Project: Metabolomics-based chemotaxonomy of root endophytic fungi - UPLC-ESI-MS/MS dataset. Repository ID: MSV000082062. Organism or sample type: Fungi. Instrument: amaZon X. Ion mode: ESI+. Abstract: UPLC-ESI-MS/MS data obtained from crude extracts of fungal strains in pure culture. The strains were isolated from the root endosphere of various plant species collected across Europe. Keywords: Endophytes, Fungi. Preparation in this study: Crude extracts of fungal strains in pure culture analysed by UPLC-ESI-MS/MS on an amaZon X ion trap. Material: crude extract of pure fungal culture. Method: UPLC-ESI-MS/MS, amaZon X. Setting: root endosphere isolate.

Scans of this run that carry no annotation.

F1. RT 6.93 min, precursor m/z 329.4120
intense: 293.165 311.147. moderate: 147.093 187.125 189.167 201.178 251.132 255.086 265.167 273.151 275.101 312.184. faint: 119.069 133.167 145.094 185.133 203.137 233.105 235.129 247.092 269.158 294.109.

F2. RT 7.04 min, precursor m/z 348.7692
intense: 221.091 329.186 331.163. moderate: 185.047 203.082 222.124 233.121 251.129 295.223 311.138 313.181 330.172. faint: 123.070 175.073 187.104 189.091 205.083 213.082 215.168 217.126 265.098 277.132.

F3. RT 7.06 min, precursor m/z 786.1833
intense: 748.301 750.295 751.289 766.322 767.298 768.296 769.289. moderate: 402.113 542.115 707.150 732.282 749.345. faint: 384.101 419.108 543.212 558.146 560.130 561.133 706.149 730.273 733.325.

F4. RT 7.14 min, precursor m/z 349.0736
intense: 221.117 329.171. moderate: 185.093 203.112 251.148 311.178 313.189 330.187 331.187. faint: 183.114 209.073 213.095 225.097 289.178 293.211 295.189 312.171 314.170.

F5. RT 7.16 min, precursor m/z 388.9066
intense: 163.041 229.108 231.113 247.104 369.159 371.186. moderate: 227.124 230.180 232.138 249.128 370.100. faint: 164.023 228.163 265.196 301.193 341.137 344.083 345.271 357.209 372.196.

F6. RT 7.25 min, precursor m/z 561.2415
intense: 340.997 497.040 501.016 515.043 525.033 542.995. moderate: 203.037 498.012 499.077 502.040 516.026 526.019 544.029. faint: 312.996 339.074 341.997 366.982 499.999 517.101 527.062 544.957.

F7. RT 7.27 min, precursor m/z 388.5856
intense: 371.172. moderate: 163.002 229.118 231.151 353.229 369.154 372.172. faint: 247.103 343.170.

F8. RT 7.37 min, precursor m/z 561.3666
intense: 340.970 497.061 515.034 516.061 525.031 543.019. moderate: 313.004 498.035 499.043 501.022 502.052 517.069 526.008 544.016 545.009. faint: 203.065 339.006 500.019 526.976 533.012.

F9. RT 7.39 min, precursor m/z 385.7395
intense: 227.094 367.133. moderate: 162.994 229.105 247.115 368.157 369.122. faint: 228.165 245.069 321.114.

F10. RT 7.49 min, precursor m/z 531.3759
intense: 259.009 272.972. moderate: 217.042 259.996 445.084 485.003 513.034 515.016. faint: 274.007 446.088 467.079 469.046.

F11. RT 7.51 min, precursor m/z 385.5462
intense: 367.217. moderate: 339.244 357.259 368.206. faint: 161.055 163.023 189.100 227.095 321.175 340.266 369.132.

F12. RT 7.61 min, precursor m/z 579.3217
intense: 219.070 259.037 354.988 481.023 497.026 499.044 515.017 542.993. moderate: 191.034 292.973 310.956 326.998 361.010 453.038 471.027 482.100 498.026 500.044 507.006 524.949 533.066 561.015.

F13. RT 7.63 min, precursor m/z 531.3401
intense: 259.013. moderate: 216.995 259.963 272.987 431.134 445.092 446.041 485.105 512.239 512.940 513.264 515.018. faint: 216.085 271.997 274.042 285.051 442.960 467.026 469.027 486.005 513.910 514.176.

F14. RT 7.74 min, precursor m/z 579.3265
intense: 219.035 259.065 354.980 497.030 498.012 499.042 501.033 515.027 542.984 543.994 560.992 561.994. moderate: 314.976 325.034 481.081 482.074 500.060 524.962 532.980 551.145 560.067 563.207.

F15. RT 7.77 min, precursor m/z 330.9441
intense: 295.182 313.187. moderate: 189.165 296.203 311.160 314.150. faint: 187.136 191.141 201.117 203.142 221.136 277.176 293.144 312.252.

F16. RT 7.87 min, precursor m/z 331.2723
intense: 295.194 313.179. moderate: 189.148 191.183 314.132. faint: 277.203 296.220.

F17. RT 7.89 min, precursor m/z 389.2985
intense: 163.002 353.199 371.193. moderate: 231.113 247.114 248.138 354.159. faint: 343.140 372.185.

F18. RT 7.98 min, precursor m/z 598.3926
intense: 554.991 556.007 569.004. moderate: 344.957 376.776 398.130 557.035 567.998 569.975 571.014 596.122. faint: 270.969 345.976 362.919 375.133 377.263 580.987.

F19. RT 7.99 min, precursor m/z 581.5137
intense: 407.118 551.187 552.297. moderate: 348.991 377.091 379.028 389.065 403.050 405.107 406.056 408.070 553.049 563.092 564.145 565.122. faint: 338.989 340.067 459.177 491.022 539.017 563.345 564.445.

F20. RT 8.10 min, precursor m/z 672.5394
intense: 466.000 636.117. moderate: 401.099 467.027 637.098 638.081 654.101 655.117. faint: 242.981 382.057 383.109 531.988 593.226 619.128.

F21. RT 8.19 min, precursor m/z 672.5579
intense: 465.991 636.109 637.070 655.158. moderate: 384.098 401.094 466.985 593.195 611.222 638.148 653.109 654.118 656.148. faint: 243.066 369.171 370.198 382.079 383.078 400.151 532.070 612.176 635.134.

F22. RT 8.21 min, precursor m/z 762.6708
intense: 371.246 411.174 417.059 554.092 556.135 742.313 743.254 744.300 745.219. moderate: 372.186 383.122 398.115 399.101 401.039 412.157 414.200 415.158 555.130 557.133 622.181 727.230 746.240.

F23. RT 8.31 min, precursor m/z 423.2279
intense: 403.229 405.226. moderate: 195.137 232.023 251.093 265.072 283.120 295.137 309.079 324.336 325.211 335.123 351.141 353.150 375.263 377.288 379.239 385.247 387.182 395.235 404.263 406.232.

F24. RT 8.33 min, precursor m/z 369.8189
intense: 163.015 229.107 231.129. moderate: 215.068 230.169 351.145. faint: 182.043 352.128 367.898 368.100.

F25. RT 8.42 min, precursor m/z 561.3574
intense: 497.027 499.054 543.016 544.027. moderate: 272.968 471.076 481.070 498.054 500.042 515.005 516.007 525.000 544.980. faint: 245.013 298.999 324.954 472.019 482.060 487.074 500.957 516.994 525.992.

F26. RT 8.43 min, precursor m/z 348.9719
intense: 313.200 329.188 331.198. moderate: 189.135 203.105 221.076 251.119 293.122 295.203 311.153 330.215. faint: 147.123 157.074 159.119 185.096 187.211 201.110 231.068 271.154 287.092 312.181 332.219.

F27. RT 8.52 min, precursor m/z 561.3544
intense: 481.076 497.044 499.077 542.997. moderate: 272.999 471.115 482.054 500.041 515.056 524.992 526.029 544.032 545.063. faint: 245.011 472.047 475.086 483.118 487.078 498.135 500.983 516.092 517.045.

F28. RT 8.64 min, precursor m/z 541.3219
intense: 498.993 513.014 514.006. moderate: 485.067 486.052 498.027 499.996 525.981. faint: 500.993 514.956.

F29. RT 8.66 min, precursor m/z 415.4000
intense: 119.095. moderate: 120.111 133.097 277.054 295.065 397.171. faint: 117.046 127.145 228.763 246.996 296.098.

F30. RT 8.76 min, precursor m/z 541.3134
intense: 499.007 513.017. moderate: 485.041 486.030 498.055 500.021 513.985 525.035 525.958. faint: 470.980 501.003 514.967 526.961.
